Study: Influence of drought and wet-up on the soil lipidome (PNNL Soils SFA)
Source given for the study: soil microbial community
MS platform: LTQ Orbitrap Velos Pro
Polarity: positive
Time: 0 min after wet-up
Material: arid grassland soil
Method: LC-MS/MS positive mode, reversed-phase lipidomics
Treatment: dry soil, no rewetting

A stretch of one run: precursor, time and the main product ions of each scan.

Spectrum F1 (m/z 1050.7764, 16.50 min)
strong (>30%): 609.3883 627.3834 1032.7931
medium (5-30%): 919.6829 992.7870
weak (<5%): 496.4698 558.3891 591.4463 595.4132 608.7734 610.0200 613.4162 628.3429 645.4651 820.8000 850.8262 901.7391 1006.6600 1014.7985 1018.6998 1022.8032 1033.6309

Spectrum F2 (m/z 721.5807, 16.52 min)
strong (>30%): 608.5635
medium (5-30%): 245.1505 358.2821 477.4785 590.4877 607.9540 703.5969
weak (<5%): 199.1155 227.2279 495.4734 580.4951 609.1885 619.5164 653.3550 685.6755 693.6007 702.6940

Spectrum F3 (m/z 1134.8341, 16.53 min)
strong (>30%): 1076.8373
medium (5-30%): 627.4809 1116.9077
weak (<5%): 609.4423

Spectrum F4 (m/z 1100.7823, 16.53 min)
strong (>30%): 644.4288 645.4302 661.4935 662.4274 663.4280 675.4245 676.4176 677.4277 1082.7839
medium (5-30%): 593.3119 643.5522 657.4514 658.4720 659.4113 935.8244 1032.6641 1064.8184
weak (<5%): 626.4744 627.5229 934.7574 987.8325 1072.7880

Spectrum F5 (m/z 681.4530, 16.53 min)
strong (>30%): 550.3151 551.3178 607.3804
medium (5-30%): 354.3356 381.3831 494.2523 495.2562 496.2678 497.2726 549.3126 553.3345 606.3782 645.6295 662.6077 663.4417
weak (<5%): 312.3247 439.1946 493.2513 540.4711 552.3297 605.3778 663.6179

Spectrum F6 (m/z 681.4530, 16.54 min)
strong (>30%): 663.4888
medium (5-30%): 607.4573 625.4331 662.5868
weak (<5%): 540.5218 606.4172 608.4763 609.4424 624.4879 645.7330 661.5520 664.2562

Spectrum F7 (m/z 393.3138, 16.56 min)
strong (>30%): 268.1178
medium (5-30%): 199.0322 211.1214 251.1089 267.1155 269.1323 283.1550 297.1655 309.1493 335.2639 375.2781
weak (<5%): 213.1338 225.0404 227.0799 239.1811 241.1608 253.2646 291.1747 295.1963 305.2185 323.2642 349.3157

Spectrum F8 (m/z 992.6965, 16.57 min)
strong (>30%): 974.7823
medium (5-30%): 571.3842
weak (<5%): 401.2773 452.3318 820.7003 948.8034 956.7967 964.8617 975.5803

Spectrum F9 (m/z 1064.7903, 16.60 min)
strong (>30%): 132.1015 1064.7815
medium (5-30%): 127.9791 296.1992 312.7593 379.2275 397.2411 427.2917 493.3936 623.4098
weak (<5%): 141.1698 186.9961 200.0115 201.1208 322.1765 477.5588 529.3924 595.3846 628.4756 738.8589 838.4976

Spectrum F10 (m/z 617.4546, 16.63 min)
strong (>30%): 549.3618
medium (5-30%): 409.2829 425.2738 481.3292 493.3360 599.4734
weak (<5%): 291.0722 353.2986 359.1618 475.3655 477.3144 479.3540 531.4065 533.4229 547.4450 550.0504 561.4067 571.5147 581.4384

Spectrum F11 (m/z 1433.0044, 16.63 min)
strong (>30%): 1432.1915 1433.0171

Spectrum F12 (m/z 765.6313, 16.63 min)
strong (>30%): 436.4139 605.5605 619.5753 723.6236
medium (5-30%): 376.3928 435.4299 439.4247 481.4354 623.5709 637.5865 765.6335
weak (<5%): 173.0916 184.0735 390.4085 393.4195 450.4287 465.4041 587.5522 601.5654 647.5729 705.6519 718.6087

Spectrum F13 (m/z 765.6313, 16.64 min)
strong (>30%): 647.6379 661.7051 665.6437 679.6539 723.6883 747.7500
medium (5-30%): 605.6435 619.6923 629.6041 643.6403 705.7451 729.6812 747.0558
weak (<5%): 435.4133 706.7932 707.6614 709.4924 718.7407 719.7468 724.4191 733.6596 748.7853

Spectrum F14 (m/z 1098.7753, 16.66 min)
strong (>30%): 643.3702 661.3929 675.4098 1080.7748
medium (5-30%): 647.4312 657.4055
weak (<5%): 496.0868 526.3428 592.4196 606.4899 625.5376 629.5562 639.4681 679.4973 693.5308 884.7145 915.7703 933.6935 951.7416 1063.0017 1070.8765 1081.5947

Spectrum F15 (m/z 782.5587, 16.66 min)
strong (>30%): 184.0431 764.6636
medium (5-30%): 185.0304 186.0106 592.6689 746.7180
weak (<5%): 502.4285 504.4066 518.5464 602.5687 682.5336 722.7374 724.6575 736.6422 750.7685 755.0183 765.4609 766.3325

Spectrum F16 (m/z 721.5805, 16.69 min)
strong (>30%): 608.4731
medium (5-30%): 245.1349 358.2738 477.4355 590.4901 619.5157 633.5878 679.6436 703.5809
weak (<5%): 199.1013 227.1204 495.4104 580.5719 607.0616 609.1448 622.5548 653.3388 661.6657 685.6898 693.5549 702.7264 704.5514

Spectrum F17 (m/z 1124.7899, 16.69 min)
strong (>30%): 643.4656 657.5266 661.4495 675.4269 1106.8217
medium (5-30%): 592.5437 625.3915 959.8976 1066.9521
weak (<5%): 544.4043 606.4973 639.5107 676.4850 679.4301 693.4456 745.7576 846.8190 910.8167 941.7657 977.8200 1088.9781 1107.9220

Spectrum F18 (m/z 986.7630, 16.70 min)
strong (>30%): 986.7610
weak (<5%): 111.0438 115.0749 143.0700

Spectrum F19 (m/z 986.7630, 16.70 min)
strong (>30%): 968.0327 968.9030

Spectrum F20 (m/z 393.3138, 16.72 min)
strong (>30%): 267.1772 268.1639 269.1754 375.3494
medium (5-30%): 199.1738 211.1170 227.2520 249.2354 251.2247 253.1984 283.1610 291.2430 295.2391 297.2928 309.2338 323.3212 335.2448
weak (<5%): 125.1086 281.2875 305.2441 319.3308 357.3683

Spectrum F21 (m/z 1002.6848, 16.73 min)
strong (>30%): 107.0847 121.0026 133.1009 135.1154 143.0698 149.1323 200.0926 261.7289 407.1398 470.1823 475.3539 564.1294 844.7985 984.6957

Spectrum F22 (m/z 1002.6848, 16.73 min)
strong (>30%): 983.9500 984.7972
medium (5-30%): 278.0853 424.0471 724.2644 856.7413 934.7038 944.6855 957.0214 966.5545 967.6911 985.8303
weak (<5%): 557.4008 590.5008 642.5730 723.2363 926.7390 949.7224 952.8110 958.8925 970.8535 971.8910

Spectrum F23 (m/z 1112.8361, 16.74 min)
strong (>30%): 766.8199 898.8209
medium (5-30%): 702.7811 734.8279 844.8110 862.8335 866.8347 880.8475 980.9097 1044.8905 1080.8981 1094.8978
weak (<5%): 670.7631 767.6112 798.7771 830.8357 834.8411 876.8468 1008.8994 1012.9048 1048.9103 1076.9202

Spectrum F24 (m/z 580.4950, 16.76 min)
strong (>30%): 139.0056 157.0161
medium (5-30%): 95.0849 120.9950 267.2676 281.2469 562.5674
weak (<5%): 97.1003 99.1165 99.9860 109.1008 111.1163 123.0797 123.1159 263.2366 296.3322 298.3206 310.3112 321.8096 324.2874 404.4069 562.4980

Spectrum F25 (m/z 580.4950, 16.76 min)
strong (>30%): 563.5021
medium (5-30%): 353.1993 561.7319 562.7645
weak (<5%): 367.1425

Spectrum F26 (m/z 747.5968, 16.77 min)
strong (>30%): 634.5546
medium (5-30%): 245.1504 358.2440 503.4446 616.5302 633.7618 729.6440
weak (<5%): 199.1141 227.0962 409.4158 475.5301 521.4324 606.5704 635.5284 659.5364 705.7219 711.5382 719.5568 728.8209 730.5630

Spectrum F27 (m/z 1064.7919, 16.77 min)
strong (>30%): 609.4120 627.4396 641.4500 1046.8071
medium (5-30%): 623.4516 933.7457
weak (<5%): 478.2619 496.3234 558.3941 572.5505 591.4674 605.4349 645.4575 659.5600 733.7612 834.7949 915.7636 918.6068 951.7832 1028.8722 1047.6464

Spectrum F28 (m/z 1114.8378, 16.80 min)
strong (>30%): 767.7628 768.7579 900.7913 1082.8635
medium (5-30%): 703.7084 704.6904 735.7849 736.7610 766.7781 832.7653 846.7881 863.7596 864.7690 868.7507 882.8105 898.7640 899.8135 982.9573 1010.8361 1046.8604 1078.9606 1096.8298

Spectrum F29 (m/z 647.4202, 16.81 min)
strong (>30%): 535.2957 591.3585 647.4208
medium (5-30%): 479.2330

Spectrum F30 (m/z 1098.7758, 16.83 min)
strong (>30%): 643.4162 661.4248 1080.8126 1098.7772
medium (5-30%): 592.3817 629.5060 647.3938 657.5105 675.4609 933.7938
weak (<5%): 580.5288 625.3421 633.3708 679.3709 810.6807 820.5015 884.7820 915.6823 1030.7816 1062.7692 1066.8068 1081.8322

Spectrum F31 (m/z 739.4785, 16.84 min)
strong (>30%): 720.6604 721.6307
medium (5-30%): 380.3336 381.3405 583.5848 584.5798 647.4641 680.7025 681.6959 702.8426 703.6604 704.7017 707.6391 722.8027
weak (<5%): 184.1020 411.3522 482.3748 483.4663 582.7229 663.6469 679.6429 693.6672

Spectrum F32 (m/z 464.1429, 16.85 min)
strong (>30%): 236.2366 343.0140 361.0237
medium (5-30%): 147.0643 149.0448 164.0616 254.2472 341.0129 342.0174 359.0280 364.6872 389.3748 397.0075 405.3044 431.0844
weak (<5%): 218.2521 225.8878 226.8514

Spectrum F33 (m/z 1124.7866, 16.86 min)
strong (>30%): 643.4090 661.4062 1066.8894 1106.9274
medium (5-30%): 657.5064 675.4774 959.8659 1065.9421
weak (<5%): 592.4926 625.5499 627.4241 628.4898 629.4755 639.5347 642.5352 644.2173 647.4152 662.3844 679.3757 846.5173 1088.8591 1096.9661

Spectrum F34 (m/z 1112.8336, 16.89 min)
strong (>30%): 766.7516 898.7734
medium (5-30%): 702.7232 734.7542 844.7975 862.7690 866.8599 880.8121 980.8690 1008.8311 1044.8191 1080.9906 1094.8970
weak (<5%): 661.5149 670.6830 767.4726 798.7098 830.7326 834.8211 1026.9093 1048.8411 1076.9475

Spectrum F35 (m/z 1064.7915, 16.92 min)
strong (>30%): 609.4275 627.4454 641.4473 1046.8251
medium (5-30%): 558.3666 623.4796 915.8193 933.7719
weak (<5%): 478.3109 572.5062 591.5164 605.3625 606.7051 642.2249 645.5599 659.6412 926.7807 1003.7320 1006.7725 1021.1119 1028.9080 1047.8527

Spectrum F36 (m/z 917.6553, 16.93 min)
strong (>30%): 639.2430
medium (5-30%): 132.1015 545.2166 563.2260 566.2134 579.2222 595.2497 605.2380 621.2300 899.5258 917.6582
weak (<5%): 324.9652 386.6674 535.2707 573.2144 580.2253 623.2501 638.2340 757.6624 839.5114 857.4943 867.5029

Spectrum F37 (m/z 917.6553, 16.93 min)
strong (>30%): 639.2359 899.6126
medium (5-30%): 640.3345 881.6327 885.7208 900.7646 917.6519
weak (<5%): 535.3541 591.4177 605.2467 607.5219 621.3013 623.2147 638.2762 841.6574 857.8494 859.1741 859.8502 863.7125 882.7378 889.6031 890.8190

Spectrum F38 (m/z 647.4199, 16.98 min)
strong (>30%): 535.2957 591.3584 647.4208
medium (5-30%): 479.2333

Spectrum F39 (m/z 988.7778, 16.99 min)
strong (>30%): 970.9397

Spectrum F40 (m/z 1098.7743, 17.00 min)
strong (>30%): 615.3861 633.3706 661.4246 1080.8226
medium (5-30%): 550.3829 597.3440 629.4901 643.4026 647.4362
weak (<5%): 592.4546 625.7125 651.4008 657.4363 675.6186 810.7113 898.8076 915.8238 933.8757 1022.8842 1054.9474 1062.8280 1081.7841

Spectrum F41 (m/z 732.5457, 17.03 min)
strong (>30%): 183.9809
medium (5-30%): 184.9798 714.6030
weak (<5%): 185.9635 495.3259 713.5962

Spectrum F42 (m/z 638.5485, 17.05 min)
strong (>30%): 131.9928 620.5419
weak (<5%): 146.0370 497.4845 550.3958 570.4103 582.3054 592.5347 602.5775 603.6273 606.5522 619.6914 621.6433

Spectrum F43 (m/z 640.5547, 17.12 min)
strong (>30%): 132.0535 622.6351
medium (5-30%): 133.0302 621.9053
weak (<5%): 134.1645 384.4113 385.4379 516.4819 528.3484 542.6086 582.6095 584.4062 604.7308 608.5711 612.4787 623.6953

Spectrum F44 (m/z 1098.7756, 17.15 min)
strong (>30%): 643.3896 661.3809
medium (5-30%): 1080.8153
weak (<5%): 478.1692 592.3350 615.4294 625.3823 633.4143 662.2489 679.6467 915.8495 933.6812 1084.2397

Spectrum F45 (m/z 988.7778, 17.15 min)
strong (>30%): 988.7764
weak (<5%): 143.0699

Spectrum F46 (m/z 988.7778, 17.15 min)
strong (>30%): 970.9505

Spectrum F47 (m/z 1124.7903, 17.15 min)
strong (>30%): 200.7602 201.1225 262.9644 304.8323 320.3138 327.0124 397.2419 409.2691 455.2764 507.7238 533.4272 577.1243 597.3939 611.5239 618.5182 625.3720 643.3726 962.6666 975.2379 1037.3856

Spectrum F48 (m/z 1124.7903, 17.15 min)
strong (>30%): 643.4104 661.3826
medium (5-30%): 592.4196 625.4500 675.3950 1106.8352
weak (<5%): 657.4374 662.4124 679.4361 759.6512 941.7866 959.7697 977.8257

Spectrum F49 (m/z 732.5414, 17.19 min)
strong (>30%): 183.9599
medium (5-30%): 184.9902 185.9869 713.6451 714.5921
weak (<5%): 470.3735 472.5002 477.3254 480.3426 495.3696 496.4429 498.3457 508.4606 591.5359 696.5436 715.4564

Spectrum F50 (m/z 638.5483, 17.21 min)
strong (>30%): 132.0235
medium (5-30%): 620.5784
weak (<5%): 146.1270 585.3562 603.6235 606.5670 621.6158

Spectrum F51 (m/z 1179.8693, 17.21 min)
strong (>30%): 1161.9734
medium (5-30%): 894.9109 923.7905 1034.8173 1144.0046 1147.9619
weak (<5%): 558.3165 717.3647 751.4669 772.8531 776.0287 803.8798 869.7368 900.7318 911.9377 921.9281 935.7168 1065.9674 1111.8759 1120.3015 1121.5676 1138.1417

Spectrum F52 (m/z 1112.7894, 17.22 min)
strong (>30%): 1112.7845
medium (5-30%): 606.5095 670.5903 702.6118 734.6432
weak (<5%): 184.9531 211.1176 250.1328 284.9824 316.1646 349.0990 354.3568 521.4284 639.9835 643.3768 766.6620 783.5706 827.1640

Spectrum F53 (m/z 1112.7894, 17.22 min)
strong (>30%): 643.4251 661.4319 675.4650 1094.8417
medium (5-30%): 592.4006 625.4713 657.4418 766.7289 898.7545
weak (<5%): 662.0885 679.5074 734.6709 834.7577 844.7195 880.7976 929.8352 947.8768 980.9281 1044.7867 1068.9420 1076.7942 1080.7180

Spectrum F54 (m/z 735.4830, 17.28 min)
strong (>30%): 622.4374 633.6077 716.6231 717.6125
medium (5-30%): 615.6271 634.6654 635.5895 636.6702 677.5715 693.7120 698.6661 699.6233 703.6020 718.5928
weak (<5%): 411.3708 562.5628 563.6093 604.3796 617.6064 648.6611 675.7556 707.7172

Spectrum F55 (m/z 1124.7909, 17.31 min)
strong (>30%): 643.4377 647.3619 661.3771 1106.8671
medium (5-30%): 592.4612 625.3996 629.3727 959.7424
weak (<5%): 478.3162 512.3843 530.3714 578.3962 611.4011 662.2595 665.4955 675.4614 679.4841 759.6078 941.7467 1066.7638 1088.8116 1105.6642

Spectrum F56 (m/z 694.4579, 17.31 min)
strong (>30%): 676.6872 677.5219
medium (5-30%): 553.6011 658.6412 675.6884
weak (<5%): 184.1102 514.5449 532.5970 621.4253

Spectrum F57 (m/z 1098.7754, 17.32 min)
strong (>30%): 629.3572 647.3918 661.3789 1080.7875
medium (5-30%): 578.3920 611.3577 615.4555 643.4023 933.7399
weak (<5%): 464.3674 482.4177 592.4171 630.0071 633.3547 648.1208 665.4656 751.6142 834.6990 915.8292 1062.7457 1066.8336 1070.9327

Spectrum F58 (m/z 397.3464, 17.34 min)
strong (>30%): 97.0872 121.0287 299.1817 313.1897 341.2720 379.2991 397.3496
medium (5-30%): 95.1061 111.1083 123.0521 135.0584 137.0582 165.0682 179.1035 219.1255 229.1017 231.0735 257.1268 271.1279 275.2205 323.3677 327.2092

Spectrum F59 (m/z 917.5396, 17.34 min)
strong (>30%): 517.2218 551.2280 552.2354 579.2225 621.2324 639.2434
medium (5-30%): 535.2328 561.2112 593.2382 595.2540 611.2482 620.2249 802.5395 839.5093 889.5447 899.5300 917.5360
weak (<5%): 508.2461 545.2160 605.2400 830.5319 867.5027

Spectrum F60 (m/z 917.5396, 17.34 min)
strong (>30%): 639.2823 899.6035
medium (5-30%): 551.3171 889.6366
weak (<5%): 595.3113 621.3219 625.7577 639.9662 873.5381 881.7889 900.5544

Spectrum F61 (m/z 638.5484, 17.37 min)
strong (>30%): 132.0416 606.5654 620.6141
medium (5-30%): 579.3808 602.6065 605.5652 619.8401 621.4464
weak (<5%): 282.2068 535.3463 551.3689 552.3168 556.4325 566.5231 570.2836 578.4496 580.4739 582.5425 592.6086 595.3747 603.6030 610.4236

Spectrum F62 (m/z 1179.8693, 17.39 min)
strong (>30%): 962.7548 1161.9827
medium (5-30%): 961.7809 1034.9401 1121.7249 1143.9752 1161.3643 1163.0269
weak (<5%): 561.4595 591.5251 743.5441 769.1193 803.1389 835.0632 901.6085 1053.8070 1091.8936 1110.6498 1111.6055 1133.1080 1133.8622 1147.8668

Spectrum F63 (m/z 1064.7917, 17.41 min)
strong (>30%): 609.4233 627.4567 1046.8066
medium (5-30%): 591.4870 933.6697
weak (<5%): 478.3212 496.3517 558.4480 628.4092 645.4894 733.4894 852.7447 915.7849 951.7571 1028.8026 1047.7578
